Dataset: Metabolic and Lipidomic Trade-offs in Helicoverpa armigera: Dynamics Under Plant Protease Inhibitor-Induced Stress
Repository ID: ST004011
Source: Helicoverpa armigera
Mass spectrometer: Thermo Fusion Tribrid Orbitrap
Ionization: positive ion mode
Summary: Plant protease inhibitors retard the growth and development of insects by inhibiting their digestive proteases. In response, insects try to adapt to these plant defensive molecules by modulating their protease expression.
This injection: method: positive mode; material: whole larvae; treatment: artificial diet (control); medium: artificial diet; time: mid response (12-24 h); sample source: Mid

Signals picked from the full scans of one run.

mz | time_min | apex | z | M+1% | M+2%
661.5142 | 9.93 | 2.6e5 | - | - | -
678.5068 | 9.93 | 2.6e5 | - | - | -
788.0772 | 9.93 | 2.5e5 | 2 | 59 | -
663.4546 | 9.93 | 2.5e5 | - | - | -
645.4974 | 9.93 | 2.4e5 | - | - | -
775.1170 | 9.93 | 2.4e5 | - | - | -
1171.2857 | 9.93 | 2.3e5 | 2 | 80 | -
293.2112 | 9.93 | 1.9e5 | - | - | -
1119.2830 | 9.93 | 1.4e5 | - | - | -
278.2196 | 9.93 | 1.2e5 | - | - | -
533.8430 | 9.93 | 7.5e4 | - | - | -
700.4923 | 9.96 | 1.1e6 | 1 | 35 | -
780.5007 | 9.96 | 1.0e6 | 1 | 44 | -
824.5932 | 9.96 | 6.6e5 | 1 | 54 | 32
1183.2818 | 9.96 | 4.5e5 | - | - | -
614.5365 | 9.96 | 3.7e5 | - | - | -
830.5712 | 9.96 | 2.1e5 | - | - | -
496.5092 | 9.96 | 2.1e5 | - | - | -
887.5154 | 9.96 | 1.1e5 | - | - | -
672.5409 | 9.96 | 1.0e5 | - | - | -
426.4308 | 9.99 | 6.3e5 | 1 | 31 | -
407.2906 | 9.99 | 5.9e5 | 1 | 28 | -
711.4981 | 9.99 | 1.3e5 | - | - | -
313.2739 | 9.99 | 8.5e4 | - | - | -
538.5199 | 10.02 | 9.6e5 | 1 | 41 | -
626.5364 | 10.02 | 8.8e5 | - | - | -
675.5095 | 10.02 | 7.8e5 | 1 | 40 | -
776.5818 | 10.02 | 6.0e5 | 1 | 61 | 15
608.4663 | 10.02 | 1.6e5 | - | - | -
1006.4998 | 10.02 | 1.5e5 | - | - | -
733.4795 | 10.02 | 1.4e5 | - | - | -
861.4991 | 10.02 | 1.3e5 | - | - | -
662.4763 | 10.02 | 1.3e5 | - | - | -
533.3411 | 10.02 | 9.5e4 | - | - | -
681.4840 | 10.02 | 9.2e4 | - | - | -
877.5646 | 10.02 | 8.7e4 | - | - | -
512.4688 | 10.02 | 8.0e4 | - | - | -
307.1905 | 10.02 | 4.2e4 | - | - | -
531.4084 | 10.06 | 4.5e5 | 1 | 38 | -
726.5072 | 10.06 | 4.5e5 | 1 | 44 | -
471.3836 | 10.06 | 2.6e5 | 1 | 42 | -
512.4862 | 10.06 | 1.7e5 | - | - | -
566.4781 | 10.06 | 1.7e5 | - | - | -
516.4261 | 10.06 | 1.4e5 | - | - | -
284.3313 | 10.06 | 1.1e5 | - | - | -
556.5304 | 10.06 | 8.8e4 | - | - | -
584.4741 | 10.06 | 8.6e4 | - | - | -
506.4207 | 10.06 | 7.9e4 | - | - | -
610.5776 | 10.06 | 7.1e4 | - | - | -
902.5766 | 10.09 | 6.3e5 | 1 | 53 | 18
617.5154 | 10.09 | 3.3e5 | 1 | 39 | -
705.5550 | 10.09 | 2.5e5 | 1 | 46 | -
591.4394 | 10.09 | 9.4e4 | - | - | -
722.4741 | 10.09 | 7.8e4 | - | - | -
879.4981 | 10.09 | 7.6e4 | - | - | -
634.5415 | 10.09 | 6.9e4 | - | - | -
499.4513 | 10.09 | 6.0e4 | - | - | -
419.3158 | 10.09 | 5.1e4 | - | - | -
747.5181 | 10.12 | 7.5e5 | 1 | 37 | 11
575.5038 | 10.12 | 7.1e5 | 1 | 39 | -
528.4992 | 10.12 | 4.6e5 | 1 | 39 | -
571.5133 | 10.12 | 4.5e5 | - | - | -
760.5131 | 10.12 | 4.2e5 | 1 | 44 | -
589.4833 | 10.12 | 2.6e5 | 1 | 40 | -
709.5264 | 10.12 | 1.1e5 | - | - | -
561.4498 | 10.12 | 7.7e4 | - | - | -
539.4677 | 10.12 | 7.3e4 | - | - | -
837.5415 | 10.12 | 6.4e4 | - | - | -
521.4570 | 10.12 | 6.3e4 | - | - | -
794.5785 | 10.15 | 1.1e6 | 1 | 44 | 12
704.5233 | 10.15 | 7.8e5 | 1 | 47 | 11
799.5338 | 10.15 | 6.8e5 | 1 | 51 | -
861.5494 | 10.15 | 6.2e5 | 1 | 45 | -
769.5004 | 10.15 | 3.5e5 | 1 | 54 | -
739.5363 | 10.15 | 2.5e5 | 1 | 54 | -
635.5139 | 10.15 | 2.0e5 | - | - | -
905.5139 | 10.15 | 1.6e5 | - | - | -
337.2739 | 10.15 | 1.5e5 | - | - | -
710.4735 | 10.15 | 1.3e5 | - | - | -
353.2687 | 10.15 | 1.2e5 | - | - | -
618.4584 | 10.15 | 1.1e5 | - | - | -
567.4818 | 10.15 | 7.4e4 | - | - | -
465.1425 | 10.15 | 5.7e4 | - | - | -
615.4990 | 10.19 | 8.3e5 | 1 | 43 | -
297.2425 | 10.19 | 7.4e5 | 1 | 20 | -
671.4655 | 10.19 | 6.4e5 | 1 | 43 | -
883.5316 | 10.19 | 4.8e5 | 1 | 47 | -
629.4759 | 10.19 | 4.6e5 | 1 | 46 | -
713.5450 | 10.19 | 4.6e5 | - | - | -
607.4937 | 10.19 | 2.8e5 | 1 | 37 | -
623.4630 | 10.19 | 2.6e5 | 1 | 45 | -
429.3730 | 10.19 | 2.2e5 | 1 | 33 | -
625.5242 | 10.19 | 2.0e5 | - | - | -
557.4553 | 10.19 | 1.9e5 | - | - | -
1153.9563 | 10.19 | 1.0e5 | - | - | -
556.4940 | 10.19 | 9.9e4 | - | - | -
516.4778 | 10.19 | 8.8e4 | - | - | -
679.5546 | 10.19 | 7.4e4 | - | - | -
1181.9787 | 10.19 | 7.4e4 | - | - | -
327.2530 | 10.19 | 5.4e4 | - | - | -
555.8553 | 10.19 | 5.2e4 | - | - | -
275.2006 | 10.19 | 4.7e4 | - | - | -
790.5598 | 10.22 | 6.9e5 | 1 | 38 | -
696.5415 | 10.22 | 4.9e5 | 1 | 49 | -
601.5193 | 10.22 | 3.7e5 | 1 | 40 | -
623.5360 | 10.22 | 3.3e5 | 1 | 43 | -
624.5565 | 10.22 | 3.1e5 | 1 | 37 | -
564.5357 | 10.22 | 2.8e5 | - | - | -
808.5109 | 10.22 | 2.6e5 | 1 | 53 | -
677.5329 | 10.22 | 2.0e5 | 1 | 32 | -
758.5342 | 10.22 | 1.6e5 | - | - | -
872.5645 | 10.22 | 1.1e5 | - | - | -
830.4934 | 10.22 | 1.0e5 | - | - | -
511.3283 | 10.22 | 1.0e5 | - | - | -
587.4657 | 10.22 | 9.9e4 | - | - | -
462.3614 | 10.22 | 9.7e4 | - | - | -
564.4979 | 10.22 | 9.7e4 | - | - | -
540.4475 | 10.22 | 8.4e4 | - | - | -
789.6206 | 10.22 | 7.1e4 | - | - | -
610.5417 | 10.22 | 6.8e4 | - | - | -
633.5095 | 10.25 | 7.7e5 | 1 | 43 | -
736.5338 | 10.25 | 2.5e5 | 1 | 49 | -
577.4722 | 10.25 | 1.6e5 | - | - | -
773.5337 | 10.25 | 1.4e5 | - | - | -
619.5055 | 10.25 | 1.3e5 | - | - | -
958.7352 | 10.25 | 9.9e4 | - | - | -
723.5416 | 10.25 | 8.6e4 | - | - | -
787.5598 | 10.25 | 8.0e4 | - | - | -
445.3350 | 10.25 | 7.3e4 | - | - | -
640.5517 | 10.25 | 7.2e4 | - | - | -
613.4235 | 10.25 | 7.2e4 | - | - | -
698.4996 | 10.25 | 6.5e4 | - | - | -
747.6020 | 10.25 | 6.4e4 | - | - | -
790.5908 | 10.25 | 4.9e4 | - | - | -
790.5367 | 10.28 | 4.5e5 | - | - | -
820.5082 | 10.28 | 4.0e5 | 1 | 41 | -
730.5008 | 10.28 | 2.7e5 | 1 | 46 | -
722.5132 | 10.28 | 2.1e5 | - | - | -
699.5434 | 10.28 | 2.0e5 | - | - | -
768.4974 | 10.28 | 1.5e5 | - | - | -
617.4761 | 10.28 | 1.4e5 | - | - | -
406.3294 | 10.28 | 1.3e5 | - | - | -
423.4198 | 10.28 | 1.2e5 | - | - | -
669.4952 | 10.28 | 1.1e5 | - | - | -
467.3015 | 10.28 | 1.1e5 | - | - | -
555.3545 | 10.28 | 9.1e4 | - | - | -
759.4382 | 10.28 | 6.8e4 | - | - | -
573.4497 | 10.31 | 4.5e5 | - | - | -
786.6020 | 10.31 | 3.9e5 | - | - | -
617.4549 | 10.31 | 2.8e5 | - | - | -
636.5569 | 10.31 | 2.1e5 | - | - | -
612.5205 | 10.31 | 2.1e5 | 1 | 36 | -
530.4562 | 10.31 | 1.7e5 | - | - | -
604.4921 | 10.31 | 1.3e5 | - | - | -
778.0317 | 10.31 | 1.1e5 | - | - | -
811.5327 | 10.31 | 9.3e4 | - | - | -
571.4339 | 10.31 | 8.3e4 | - | - | -
583.5131 | 10.31 | 7.8e4 | - | - | -
960.7497 | 10.31 | 6.3e4 | - | - | -
875.7901 | 10.31 | 6.3e4 | - | - | -
647.5131 | 10.34 | 8.9e5 | 1 | 43 | -
490.4622 | 10.34 | 5.4e5 | - | - | -
606.5097 | 10.34 | 4.3e5 | - | - | -
758.4713 | 10.34 | 2.7e5 | - | - | -
743.5691 | 10.34 | 2.5e5 | - | - | -
654.5678 | 10.34 | 2.4e5 | - | - | -
311.2581 | 10.34 | 1.8e5 | - | - | -
795.5153 | 10.34 | 1.2e5 | - | - | -
445.3679 | 10.34 | 1.1e5 | - | - | -
784.4878 | 10.37 | 8.4e5 | - | - | -
295.2268 | 10.37 | 7.2e5 | - | - | -
569.4975 | 10.37 | 6.3e5 | - | - | -
600.5205 | 10.37 | 5.7e5 | - | - | -
714.5449 | 10.37 | 5.7e5 | - | - | -
299.2581 | 10.37 | 1.6e5 | - | - | -
760.5854 | 10.37 | 1.5e5 | - | - | -
585.5653 | 10.43 | 1.1e6 | - | - | -
677.5243 | 10.43 | 6.8e5 | - | - | -
464.1436 | 10.43 | 5.6e5 | - | - | -
202.0778 | 10.46 | 1.1e6 | - | - | -
790.1182 | 10.49 | 8.3e5 | - | - | -
680.5469 | 10.49 | 3.9e5 | - | - | -
787.5850 | 10.57 | 7.5e5 | - | - | -
537.4879 | 10.69 | 8.5e5 | 1 | 44 | -
776.1222 | 10.69 | 7.1e5 | - | - | -
654.5571 | 10.69 | 6.6e5 | - | - | -
718.5383 | 10.69 | 4.4e5 | - | - | -
617.5144 | 10.72 | 1.0e6 | 1 | 32 | -
873.5443 | 10.72 | 8.4e5 | - | - | -
723.5402 | 10.72 | 7.4e5 | - | - | -
762.5281 | 10.72 | 6.1e5 | - | - | -
1197.8283 | 10.72 | 4.9e5 | - | - | -
580.5019 | 10.72 | 4.7e5 | - | - | -
582.5173 | 10.72 | 4.6e5 | - | - | -
562.4913 | 10.72 | 4.0e5 | - | - | -
710.5583 | 10.72 | 3.2e5 | - | - | -
864.5660 | 10.75 | 9.8e5 | - | - | -
826.6058 | 10.75 | 8.8e5 | - | - | -
1182.3239 | 10.75 | 5.2e5 | 2 | 132 | -
577.5194 | 10.75 | 3.7e5 | - | - | -
